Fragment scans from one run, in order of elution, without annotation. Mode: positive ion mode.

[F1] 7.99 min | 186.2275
186.2273: 100; 163.9699: 2; 145.9603: 2; 133.9687: 2; 132.9613: 3; 130.1631: 18; 119.9788: 19; 118.9708: 11; 117.9833: 3; 117.9631: 4; 116.9747: 3; 116.9644: 2; 116.9550: 6; 115.9573: 5; 114.9603: 2; 100.9700: 8; 86.0998: 2; 75.9376: 2; 74.0986: 6; 64.0705: 2; 59.9424: 3; 58.9448: 2; 58.0330: 2; 57.0718: 10

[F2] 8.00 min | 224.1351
224.1348: 100; 200.9781: 9; 182.9906: 6; 177.9620: 4; 165.0596: 43; 159.9741: 65; 156.9866: 3; 155.9793: 12; 141.9630: 57; 137.9680: 3; 131.9782: 18; 121.0683: 24; 119.0527: 8; 118.9465: 3; 114.9518: 3; 113.9671: 93; 105.0477: 3; 97.9717: 20; 96.9406: 4; 95.0520: 5; 93.0727: 58; 91.0570: 16; 90.9506: 4; 79.0566: 19; 73.0668: 3; 72.9392: 18; 60.0828: 10; 58.0670: 12; 56.9442: 15

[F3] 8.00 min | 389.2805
389.2814: 17; 371.2679: 28; 343.2721: 8; 325.2668: 4; 243.1474: 4; 231.1451: 6; 217.1290: 3; 205.1288: 20; 203.1128: 10; 199.1172: 7; 191.1127: 11; 189.1323: 4; 189.0973: 6; 177.0963: 12; 175.1167: 5; 173.1022: 3; 165.0959: 100; 163.1169: 8; 151.0794: 6; 149.1005: 13; 137.1002: 10; 135.1210: 4; 135.0839: 5; 121.1048: 7; 119.0892: 5; 109.1045: 9; 107.0885: 8; 97.1040: 5; 95.0883: 9; 93.0728: 4; 91.0569: 4; 83.0880: 8; 81.0723: 11; 69.0721: 23; 67.0563: 4; 55.0561: 10

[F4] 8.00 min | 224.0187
200.9781: 16; 177.9618: 7; 165.0597: 37; 159.9740: 50; 156.9870: 5; 155.9793: 12; 141.9629: 51; 131.9783: 18; 130.9712: 3; 121.0684: 26; 119.0527: 9; 118.9463: 3; 113.9672: 100; 103.0574: 3; 97.9717: 28; 96.9405: 4; 95.0519: 6; 93.0727: 70; 91.0570: 19; 90.9504: 3; 79.0566: 23; 74.9550: 3; 72.9393: 17; 60.0827: 11; 58.0671: 17; 56.9442: 22

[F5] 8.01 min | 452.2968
322.9611: 5; 200.8578: 5; 180.0381: 17; 177.1710: 6; 163.1524: 5; 162.0270: 100; 149.1366: 7; 138.0260: 20; 137.1385: 4; 135.1212: 11; 123.1205: 11; 121.1051: 13; 120.9990: 22; 120.0151: 20; 116.0199: 9; 109.1045: 15; 107.0888: 18; 97.1043: 6; 95.0882: 24; 93.0726: 17; 92.0190: 15; 83.0882: 4; 81.0723: 32; 79.0566: 5; 75.0730: 4; 74.0080: 32; 69.0720: 20; 67.0563: 9; 55.0562: 7

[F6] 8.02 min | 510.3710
510.3699: 28; 492.3590: 7; 373.3178: 4; 360.2291: 4; 313.2827: 9; 191.1121: 4; 189.1336: 5; 184.0788: 80; 165.0958: 12; 151.0800: 24; 149.1004: 21; 126.0257: 9; 125.0036: 22; 104.1102: 100; 95.0884: 7; 86.0990: 47; 81.0725: 4; 71.0874: 3; 71.0750: 5; 69.0720: 3; 60.0828: 14; 57.0718: 6

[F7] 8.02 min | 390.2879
390.2876: 78; 372.2762: 11; 344.2802: 7; 205.1283: 8; 177.0961: 4; 166.0995: 4; 165.0960: 100; 164.0882: 33; 149.1003: 3; 137.1003: 12; 137.0640: 5; 136.0925: 12; 121.0685: 9; 109.1047: 4

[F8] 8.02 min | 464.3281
464.3260: 100; 459.2687: 3; 446.3124: 38; 428.3772: 4; 390.2879: 6; 310.3196: 62; 292.3087: 73; 242.8176: 3; 195.2405: 3; 191.1116: 3; 173.0258: 7; 165.0960: 13; 165.0584: 6; 155.0143: 6; 151.0798: 8; 131.0895: 3; 121.9301: 3; 109.1043: 7; 107.0887: 3; 105.0731: 3; 98.9868: 9; 98.0992: 4; 95.0885: 19; 93.0724: 5; 84.0833: 22; 83.0883: 6; 82.0674: 4; 81.0724: 19; 79.0567: 4; 70.0671: 5; 69.0719: 10; 67.0563: 20; 58.0670: 6; 57.0717: 3; 56.0513: 6; 55.0562: 15

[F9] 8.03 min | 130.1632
130.1630: 100; 113.9672: 13; 96.0122: 5; 88.1147: 46; 87.0067: 75; 86.0089: 3; 78.0011: 17; 74.0986: 13; 74.0260: 3; 57.0718: 10

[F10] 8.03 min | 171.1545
171.1544: 85; 89.0736: 89; 83.0880: 26; 72.0466: 100; 55.0562: 24

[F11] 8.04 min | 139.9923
123.0953: 12; 116.9755: 100; 83.0629: 32; 72.0829: 7; 70.0672: 26; 69.0719: 12; 58.0671: 97; 57.9367: 40; 55.0309: 16

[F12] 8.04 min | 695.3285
695.3279: 100; 605.2939: 37; 563.2811: 29; 504.2666: 10; 503.2596: 15; 489.2455: 5; 481.3929: 4; 459.2651: 6; 445.2489: 12; 431.2348: 8; 430.2259: 4; 153.9241: 4; 68.9215: 3

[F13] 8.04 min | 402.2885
402.2879: 68; 384.2740: 9; 191.1118: 17; 189.0966: 7; 164.0879: 4; 152.0871: 5; 151.0799: 100; 150.0722: 17; 123.0841: 9; 122.0763: 6; 107.0521: 5; 105.0732: 3; 95.0885: 6; 93.0729: 4; 81.0725: 3

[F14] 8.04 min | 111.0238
97.0125: 43; 93.0476: 16; 88.0070: 100; 87.9661: 5; 87.0064: 14; 85.9164: 6; 83.0625: 7; 70.0673: 50; 69.0467: 9; 68.0800: 7

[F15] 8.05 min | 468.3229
337.0246: 7; 334.0272: 7; 327.2989: 100; 143.8558: 8; 95.0886: 7; 85.1038: 7; 71.0876: 13; 63.8877: 5; 62.0620: 22; 57.0718: 23

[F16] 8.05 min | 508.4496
445.3423: 31; 443.2545: 6; 427.3282: 6; 353.4251: 5; 300.9675: 5; 205.1289: 6; 184.0790: 13; 167.0750: 16; 165.0955: 37; 165.0597: 41; 151.0799: 9; 141.8890: 5; 125.0035: 17; 109.1041: 8; 109.0672: 5; 104.1101: 100; 95.0884: 5; 93.0729: 5; 92.0444: 4; 86.0989: 29; 85.1029: 4; 81.0725: 11; 69.0717: 5; 60.0827: 8; 57.0716: 4

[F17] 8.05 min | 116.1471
116.1469: 100; 98.0993: 12; 81.0722: 2; 74.0986: 43; 72.0831: 4; 70.0672: 3

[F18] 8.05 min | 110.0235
96.0122: 9; 87.0067: 100; 78.0011: 27; 72.9393: 4

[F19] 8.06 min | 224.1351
224.1348: 98; 200.9784: 12; 177.9619: 7; 165.0595: 32; 159.9740: 57; 156.9874: 4; 155.9794: 15; 141.9630: 47; 137.9683: 4; 131.9783: 17; 121.0685: 21; 119.0528: 7; 113.9672: 100; 105.0483: 3; 97.9718: 24; 95.0519: 3; 93.0727: 62; 91.0570: 15; 90.9504: 4; 79.0566: 18; 72.9393: 14; 60.0828: 9; 58.0671: 14; 56.9441: 22; 53.0405: 3

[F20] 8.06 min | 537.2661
537.2648: 100; 478.2504: 11; 438.5306: 6; 419.2328: 11; 405.2134: 7; 404.2102: 6; 184.1301: 5; 136.8340: 5; 120.9911: 5

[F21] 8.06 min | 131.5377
116.9755: 6; 115.9676: 14; 97.0125: 37; 88.0069: 87; 86.0990: 100; 79.0012: 3; 69.0720: 4

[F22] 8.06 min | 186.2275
186.2273: 100; 162.9730: 3; 134.9665: 4; 130.1631: 16; 119.9789: 16; 118.9787: 3; 118.9711: 17; 116.9755: 3; 116.9647: 3; 116.9553: 5; 115.9578: 5; 100.9701: 7; 95.0797: 2; 74.0986: 7; 60.9401: 3; 59.9425: 4; 57.0718: 7; 56.9124: 2

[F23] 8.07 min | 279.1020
279.1017: 100; 219.0635: 40; 201.0526: 28; 173.0569: 7; 171.0404: 3; 154.0691: 2; 149.0278: 40; 121.0320: 3; 95.0515: 4; 92.1306: 2; 92.0522: 2; 85.1032: 2; 57.0718: 2

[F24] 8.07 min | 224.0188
200.9782: 14; 177.9617: 8; 165.0596: 38; 159.9739: 66; 155.9792: 13; 141.9629: 51; 131.9784: 24; 121.0685: 24; 119.0527: 8; 118.9458: 3; 114.9518: 4; 113.9672: 100; 105.0480: 4; 97.9718: 27; 95.0522: 5; 93.0728: 76; 91.0570: 18; 90.9504: 6; 79.0566: 22; 77.0409: 4; 74.9551: 4; 72.9393: 20; 60.0827: 11; 58.0672: 15; 56.9442: 25

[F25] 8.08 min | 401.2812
401.2827: 10; 392.3195: 8; 383.2713: 8; 365.2518: 7; 355.2735: 8; 217.1291: 12; 205.1284: 19; 191.1126: 55; 189.0969: 16; 184.9072: 6; 177.0963: 35; 176.0885: 8; 163.9562: 7; 163.1174: 8; 151.0800: 100; 135.0850: 10; 123.0841: 14; 119.8769: 7; 95.0884: 17; 85.0677: 8; 81.0723: 19; 69.0722: 8; 61.9695: 5

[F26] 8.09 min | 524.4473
500.1567: 3; 461.3730: 5; 443.3646: 85; 425.3558: 12; 268.9948: 3; 205.1292: 10; 201.1335: 3; 191.1123: 4; 189.1334: 4; 177.0968: 7; 165.0961: 100; 163.1172: 6; 149.1010: 10; 137.1004: 6; 123.1207: 4; 119.0892: 3; 109.1045: 14; 107.0886: 5; 97.1040: 4; 95.0883: 13; 83.0880: 3; 81.0723: 18; 79.0571: 4; 69.0722: 5; 67.0565: 6

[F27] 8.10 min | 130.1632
130.1630: 100; 113.9673: 11; 96.0122: 3; 88.1147: 44; 87.0067: 50; 86.0989: 2; 84.0837: 2; 78.0011: 12; 74.0987: 12; 74.0258: 4; 57.0718: 11

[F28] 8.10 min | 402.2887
402.2883: 68; 384.2769: 6; 191.1126: 19; 152.0878: 5; 151.0800: 100; 150.0721: 21; 123.0840: 8; 122.0764: 4; 107.0528: 3; 95.0885: 5; 81.0722: 4; 79.0563: 3

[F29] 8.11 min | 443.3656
443.3643: 18; 425.3531: 7; 205.1290: 8; 203.1121: 3; 191.1122: 5; 189.1330: 10; 177.0963: 7; 175.1177: 4; 165.0960: 100; 163.1170: 7; 149.1008: 20; 137.1000: 7; 123.1205: 6; 121.1050: 5; 119.0893: 5; 109.1045: 11; 107.0887: 5; 105.0731: 4; 97.1041: 4; 95.0884: 16; 83.0880: 6; 81.0724: 22; 69.0721: 8; 67.0564: 8; 55.0562: 4

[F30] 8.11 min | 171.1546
171.1543: 99; 100.1151: 4; 89.0736: 97; 83.0879: 30; 72.0466: 100; 55.0561: 19

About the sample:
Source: Mus musculus
MS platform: Q Exactive
Dataset: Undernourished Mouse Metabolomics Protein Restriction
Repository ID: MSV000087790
